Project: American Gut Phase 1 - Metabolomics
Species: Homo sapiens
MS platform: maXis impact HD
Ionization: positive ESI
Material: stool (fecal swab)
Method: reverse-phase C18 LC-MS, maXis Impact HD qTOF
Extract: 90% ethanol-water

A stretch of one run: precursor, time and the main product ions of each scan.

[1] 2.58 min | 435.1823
107.0479 = 4
123.0815 = 4
161.0675 = 4
172.0433 = 4
187.0813 = 4
187.9436 = 3
238.1813 = 4
250.1548 = 3
267.0912 = 4
269.1694 = 3
277.1080 = 4
296.1110 = 4
298.0888 = 3
309.1786 = 4
313.1149 = 4
327.1671 = 4
375.2391 = 4
406.2020 = 4
411.8661 = 5
433.1747 = 6
433.2331 = 5
435.1824 = 100

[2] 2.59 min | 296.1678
80.0478 = 13
87.0417 = 14
103.0356 = 21
125.9512 = 23
131.0738 = 21
146.0848 = 12
160.0803 = 16
175.0970 = 29
179.1121 = 11
180.1019 = 100
192.0802 = 12
197.1335 = 24
229.0130 = 11
235.1066 = 16
236.1300 = 16
264.1592 = 12
264.2852 = 14
265.0871 = 14
272.0448 = 12
279.1436 = 39
294.1760 = 15
296.1712 = 45

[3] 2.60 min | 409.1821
319.1365 = 5
407.1862 = 84
409.1829 = 100

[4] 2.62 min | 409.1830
349.1815 = 11
407.1878 = 100
409.1847 = 13

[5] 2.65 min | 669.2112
103.0377 = 17
147.0648 = 5
156.0101 = 49
191.0918 = 5
235.1173 = 4
271.0297 = 100
272.0329 = 9
273.0268 = 8
353.1779 = 11
399.1849 = 61
400.1890 = 9

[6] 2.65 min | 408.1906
349.1820 = 48
350.1841 = 7
408.1908 = 100

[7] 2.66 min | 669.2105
103.0375 = 19
147.0646 = 7
156.0097 = 49
163.0968 = 5
235.1145 = 5
271.0302 = 100
272.0325 = 12
273.0275 = 11
353.1803 = 12
399.1830 = 54
400.1869 = 8

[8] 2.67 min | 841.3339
385.1411 = 16
421.1743 = 6
443.1499 = 100
444.1506 = 18
445.1532 = 5

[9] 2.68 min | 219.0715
104.0086 = 2
115.0042 = 3
126.0426 = 4
139.0494 = 14
146.0209 = 2
146.0411 = 9
147.0525 = 2
152.0567 = 2
155.0423 = 4
159.0444 = 1
161.0639 = 13
163.0273 = 2
164.0285 = 2
168.0540 = 24
168.9996 = 1
170.0449 = 1
177.0434 = 3
181.0582 = 10
190.0672 = 28
196.0661 = 3
207.0592 = 4
219.0688 = 100

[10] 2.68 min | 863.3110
275.0428 = 6
363.1671 = 5
421.1659 = 10
443.1476 = 36
444.1571 = 10
459.1182 = 9
465.1306 = 100
466.1367 = 31
863.3106 = 10

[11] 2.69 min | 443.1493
103.0368 = 2
133.0821 = 4
151.0360 = 1
155.0632 = 1
165.0468 = 1
173.0782 = 2
205.1078 = 3
207.0406 = 2
246.0492 = 1
265.0464 = 2
295.0735 = 3
299.1082 = 2
317.1527 = 2
385.1424 = 28
386.1478 = 6
394.6750 = 2
411.2235 = 3
423.1445 = 5
440.2477 = 3
441.0911 = 2
441.1273 = 2
443.1491 = 100

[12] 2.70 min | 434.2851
89.0583 = 29
133.0842 = 35
177.1105 = 20
221.1361 = 6
415.2529 = 100
416.2561 = 24
417.2584 = 5
432.2795 = 34

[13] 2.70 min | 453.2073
363.1577 = 3
451.2154 = 46
453.2090 = 100

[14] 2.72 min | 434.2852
89.0584 = 30
133.0843 = 34
177.1105 = 18
221.1364 = 6
415.2527 = 100
416.2560 = 22
417.2577 = 5
432.2787 = 34

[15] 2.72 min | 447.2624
87.0421 = 10
89.0581 = 28
103.0374 = 40
133.0844 = 33
134.0871 = 5
147.0652 = 10
175.0934 = 5
177.1104 = 11
191.0895 = 10
221.1384 = 4
235.1174 = 7
265.1635 = 7
279.1417 = 5
383.2265 = 4
393.2093 = 12
411.2221 = 8
429.2317 = 100
430.2353 = 28
431.2354 = 4
447.2595 = 11

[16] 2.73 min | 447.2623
87.0422 = 6
89.0579 = 21
103.0373 = 32
133.0843 = 26
147.0638 = 6
177.1108 = 12
191.0889 = 6
221.1370 = 5
235.1156 = 10
383.2242 = 4
393.2092 = 8
411.2209 = 6
429.2316 = 100
430.2350 = 23
431.2354 = 4
447.2632 = 10

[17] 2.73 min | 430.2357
87.0424 = 5
89.0582 = 43
103.0379 = 12
133.0841 = 44
177.1106 = 19
221.1368 = 6
415.2527 = 100
416.2572 = 12

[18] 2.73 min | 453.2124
393.2091 = 11
451.2138 = 100
453.2132 = 7

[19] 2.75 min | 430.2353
87.0430 = 8
89.0579 = 65
103.0375 = 43
131.0684 = 7
133.0842 = 69
147.0639 = 7
175.0943 = 6
177.1105 = 34
191.0909 = 7
207.1217 = 4
221.1368 = 11
235.1161 = 7
265.1636 = 4
371.2251 = 4
383.2283 = 5
415.2527 = 100
416.2556 = 11
430.2335 = 7

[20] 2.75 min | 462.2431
87.0428 = 8
89.0584 = 9
103.0375 = 100
103.0729 = 5
131.0683 = 6
133.0842 = 10
147.0637 = 18
147.0991 = 5
163.0951 = 5
191.0892 = 16
207.1217 = 5
235.1164 = 21
279.1419 = 7
323.1683 = 6
349.1824 = 14
397.2055 = 27
398.2089 = 5
407.1874 = 58
408.1902 = 5
443.2113 = 57
444.2144 = 13
460.2380 = 54

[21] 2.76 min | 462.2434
87.0426 = 8
89.0585 = 8
103.0376 = 100
103.0731 = 4
104.0406 = 5
131.0683 = 5
133.0844 = 11
147.0636 = 22
163.0956 = 6
191.0896 = 20
207.1214 = 6
235.1159 = 22
279.1424 = 9
323.1692 = 7
349.1823 = 14
397.2059 = 28
398.2079 = 6
407.1874 = 54
408.1901 = 5
443.2114 = 57
444.2145 = 13
460.2379 = 55

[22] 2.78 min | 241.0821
103.0352 = 2
126.0453 = 5
133.0302 = 4
139.0503 = 12
146.0390 = 9
148.0545 = 3
155.0459 = 6
159.0499 = 7
161.0648 = 11
163.0281 = 3
168.0525 = 18
174.0700 = 3
177.0402 = 4
177.0581 = 3
181.0368 = 3
181.0614 = 10
183.0773 = 10
190.0660 = 19
203.0765 = 7
207.0515 = 4
212.0789 = 17
241.0826 = 100

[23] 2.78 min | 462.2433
87.0425 = 9
89.0579 = 10
103.0374 = 100
103.0729 = 5
104.0409 = 5
131.0686 = 6
133.0841 = 12
147.0638 = 21
163.0946 = 5
191.0900 = 22
207.1211 = 5
235.1161 = 23
279.1419 = 9
323.1680 = 6
349.1823 = 13
397.2060 = 29
398.2081 = 5
407.1880 = 57
408.1924 = 5
443.2116 = 63
444.2159 = 13
460.2383 = 57

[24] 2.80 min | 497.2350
437.2325 = 9
495.2400 = 100
497.2358 = 67

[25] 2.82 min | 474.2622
89.0584 = 40
103.0375 = 9
133.0843 = 46
177.1105 = 21
221.1374 = 7
459.2792 = 100
460.2817 = 13

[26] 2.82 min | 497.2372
437.2347 = 12
495.2404 = 100
497.2393 = 8

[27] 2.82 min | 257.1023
110.0416 = 12
134.9699 = 16
139.0499 = 14
146.0417 = 12
147.0368 = 21
161.0415 = 20
161.0639 = 24
168.0532 = 21
177.0383 = 18
182.0544 = 30
183.0761 = 84
196.0831 = 16
204.0433 = 12
205.0889 = 100
207.0547 = 16
223.0142 = 14
225.0876 = 16
227.0994 = 51
234.0901 = 19
236.0991 = 15
251.0802 = 14
257.1006 = 71

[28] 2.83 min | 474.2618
87.0430 = 9
89.0583 = 57
103.0376 = 30
131.0680 = 5
133.0844 = 63
147.0638 = 6
177.1107 = 29
191.0902 = 6
221.1364 = 9
235.1162 = 5
265.1626 = 4
459.2793 = 100
460.2833 = 14
474.2620 = 6

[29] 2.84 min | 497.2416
437.2358 = 12
495.2409 = 100
497.2435 = 6

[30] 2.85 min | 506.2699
87.0425 = 7
89.0582 = 9
103.0373 = 99
104.0411 = 5
131.0683 = 7
133.0840 = 11
147.0635 = 19
163.0951 = 5
177.1105 = 4
191.0897 = 18
207.1212 = 5
235.1158 = 22
279.1422 = 10
323.1686 = 6
393.2086 = 19
441.2323 = 19
451.2140 = 71
452.2164 = 7
487.2378 = 64
488.2411 = 13
504.2647 = 100
506.2702 = 5
